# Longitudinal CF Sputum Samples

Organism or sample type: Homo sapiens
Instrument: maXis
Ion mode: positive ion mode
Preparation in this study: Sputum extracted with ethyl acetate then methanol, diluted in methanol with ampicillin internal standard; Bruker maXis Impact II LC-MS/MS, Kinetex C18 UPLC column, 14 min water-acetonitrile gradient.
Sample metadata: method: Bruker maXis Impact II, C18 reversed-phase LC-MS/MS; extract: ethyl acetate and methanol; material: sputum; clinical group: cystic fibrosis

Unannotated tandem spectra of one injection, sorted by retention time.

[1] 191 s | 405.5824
[72.075,5];
[84.041,5];
[84.076,53];
[86.092,16];
[101.064,5];
[101.103,4];
[102.052,9];
[110.070,5];
[120.077,8];
[128.069,3];
[129.100,100];
[130.103,14];
[136.075,9];
[139.084,8];
[141.065,4];
[145.093,3];
[155.081,3];
[185.095,3];
[195.113,5];
[197.128,3];
[197.166,3];
[199.109,5];
[201.124,4];
[222.130,4];
[223.109,5];
[240.134,26];
[241.133,7];
[251.154,3];
[258.147,9];
[269.127,5];
[277.159,5];
[294.182,6];
[304.165,3];
[357.192,5]

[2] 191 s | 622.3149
[70.060,27];
[84.039,5];
[86.094,6];
[110.070,7];
[127.081,5];
[129.101,14];
[155.076,6];
[187.114,7];
[201.123,8];
[203.102,60];
[204.107,7];
[226.118,14];
[230.117,5];
[231.100,16];
[274.935,6];
[290.929,6];
[329.962,9];
[330.122,5];
[331.956,15];
[349.959,8];
[351.959,13];
[353.962,8];
[359.158,5];
[393.973,27];
[413.981,11];
[415.975,15];
[455.987,25];
[457.995,8];
[475.995,37];
[477.989,47];
[520.003,6];
[540.008,100];
[541.012,17];
[557.968,5];
[558.020,36];
[559.009,5]

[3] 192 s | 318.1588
[84.041,7];
[84.077,55];
[85.075,4];
[86.093,16];
[88.034,16];
[101.105,4];
[102.051,6];
[104.047,13];
[111.050,7];
[116.067,8];
[120.077,17];
[126.053,4];
[129.100,100];
[130.081,4];
[130.104,9];
[136.037,6];
[139.049,10];
[142.050,4];
[147.111,7];
[153.064,7];
[157.059,8];
[159.059,10];
[167.042,5];
[171.076,28];
[181.059,7];
[201.117,7];
[217.081,5];
[219.081,11];
[222.123,4];
[233.092,4];
[240.134,19];
[243.172,7];
[258.152,6];
[260.201,5];
[266.139,5];
[311.105,5]

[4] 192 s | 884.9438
[70.060,22];
[130.051,9];
[138.051,19];
[147.073,10];
[155.080,17];
[157.099,7];
[168.065,11];
[186.093,8];
[195.114,13];
[204.087,8];
[212.103,7];
[226.119,16];
[227.101,8];
[244.131,100];
[245.133,16];
[266.119,8];
[283.144,11];
[283.177,12];
[331.163,21];
[335.147,14];
[339.150,10];
[363.144,12];
[380.188,9];
[380.230,27];
[387.172,16];
[435.703,9];
[477.283,10];
[491.203,15];
[508.238,7];
[508.293,7];
[574.328,8];
[619.256,7];
[620.261,8];
[676.277,31];
[677.290,13];
[773.332,11]

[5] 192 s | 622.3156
[70.061,8];
[74.055,4];
[84.038,6];
[86.093,5];
[102.051,4];
[120.076,4];
[129.100,12];
[168.004,4];
[201.125,4];
[203.103,29];
[215.139,5];
[226.118,5];
[231.094,4];
[239.118,4];
[287.951,5];
[289.946,8];
[311.948,7];
[331.955,14];
[351.960,11];
[352.946,6];
[373.964,6];
[393.970,27];
[395.963,6];
[411.990,5];
[413.978,13];
[415.974,13];
[416.964,5];
[435.982,5];
[455.987,22];
[475.997,25];
[477.991,34];
[494.006,7];
[540.008,100];
[541.016,12];
[558.021,40];
[602.019,5]

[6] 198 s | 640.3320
[70.060,100];
[84.040,36];
[101.067,32];
[110.066,17];
[115.084,31];
[127.082,18];
[129.100,21];
[155.080,24];
[169.095,18];
[183.148,44];
[195.079,17];
[195.111,16];
[198.123,25];
[201.087,33];
[203.105,15];
[211.146,28];
[212.142,22];
[213.089,16];
[217.077,13];
[226.118,91];
[228.173,14];
[230.113,36];
[244.131,22];
[280.130,26];
[283.141,27];
[291.147,16];
[298.139,18];
[323.175,19];
[325.188,82];
[326.184,24];
[411.241,13];
[440.254,29];
[445.258,17];
[451.235,18];
[479.274,14];
[606.334,15]

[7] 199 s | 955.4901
[70.061,30];
[101.068,17];
[115.085,13];
[155.079,16];
[157.096,17];
[198.125,15];
[226.119,100];
[227.118,16];
[243.148,26];
[266.116,13];
[283.143,28];
[297.156,35];
[337.153,29];
[341.182,20];
[354.178,51];
[380.230,26];
[451.231,13];
[494.236,15];
[589.821,15];
[590.067,17];
[590.318,20];
[607.368,34];
[688.345,14];
[754.068,16];
[754.407,16];
[786.088,37];
[786.416,61];
[786.753,50];
[787.085,14];
[810.096,19];
[832.466,14];
[884.798,44];
[885.134,26];
[885.465,42];
[885.800,29];
[886.136,13]

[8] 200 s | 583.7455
[70.060,14];
[84.079,7];
[86.090,7];
[101.062,5];
[110.069,6];
[129.097,11];
[136.074,8];
[145.062,6];
[147.053,5];
[155.080,7];
[157.061,7];
[197.128,7];
[203.049,5];
[215.138,19];
[223.158,7];
[226.102,6];
[243.108,9];
[251.150,6];
[266.112,5];
[274.139,5];
[291.146,100];
[292.150,27];
[380.205,5]

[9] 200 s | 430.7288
[70.061,10];
[84.038,6];
[86.093,38];
[88.033,6];
[108.040,5];
[110.067,9];
[112.082,5];
[120.064,11];
[120.076,14];
[129.064,7];
[129.099,15];
[141.064,6];
[141.103,6];
[156.009,16];
[156.102,16];
[160.091,5];
[166.083,7];
[190.097,4];
[197.104,8];
[201.123,100];
[212.108,5];
[229.119,10];
[240.145,5];
[243.129,5];
[254.058,21];
[255.063,5];
[255.110,10];
[269.142,6];
[285.168,6];
[312.135,11];
[328.209,9];
[358.164,7];
[383.168,12];
[388.193,4];
[400.201,14];
[401.201,5]

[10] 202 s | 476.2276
[84.041,8];
[86.093,12];
[88.035,5];
[102.050,5];
[120.077,10];
[129.099,15];
[130.086,4];
[132.098,4];
[141.095,6];
[147.112,14];
[155.114,4];
[156.097,7];
[157.100,5];
[159.076,19];
[181.061,5];
[183.110,8];
[184.093,6];
[187.071,16];
[200.141,6];
[201.122,100];
[202.125,11];
[215.135,4];
[217.098,9];
[226.085,5];
[229.116,7];
[234.121,5];
[244.089,4];
[245.077,4];
[286.155,4];
[289.122,4];
[291.146,5];
[294.180,12];
[298.109,5];
[316.117,9];
[408.225,8];
[430.162,5]

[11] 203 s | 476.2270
[70.059,11];
[72.076,7];
[84.042,13];
[84.077,19];
[86.092,63];
[102.053,19];
[110.067,8];
[120.077,19];
[129.063,5];
[129.098,29];
[130.049,7];
[141.100,8];
[147.109,9];
[156.101,29];
[157.134,5];
[159.076,18];
[169.098,7];
[181.061,14];
[183.113,14];
[184.098,8];
[187.069,11];
[197.128,7];
[199.072,16];
[201.123,100];
[202.127,10];
[217.084,18];
[226.086,6];
[226.117,5];
[227.061,6];
[231.173,9];
[235.113,6];
[240.135,6];
[244.091,8];
[245.081,21];
[294.181,17];
[356.162,6]

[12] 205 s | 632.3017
[70.060,48];
[84.040,11];
[86.091,21];
[101.066,16];
[102.052,42];
[129.098,13];
[144.063,11];
[172.060,23];
[183.077,8];
[183.147,8];
[186.085,8];
[203.104,73];
[204.107,12];
[226.118,16];
[231.100,10];
[238.121,12];
[240.097,10];
[241.085,18];
[243.110,15];
[243.141,9];
[259.095,12];
[260.094,10];
[266.114,100];
[267.120,12];
[301.101,28];
[302.109,9];
[313.152,11];
[314.133,12];
[326.147,9];
[335.175,40];
[363.164,23];
[367.200,12];
[430.149,10];
[448.256,20];
[449.259,8];
[476.250,17]
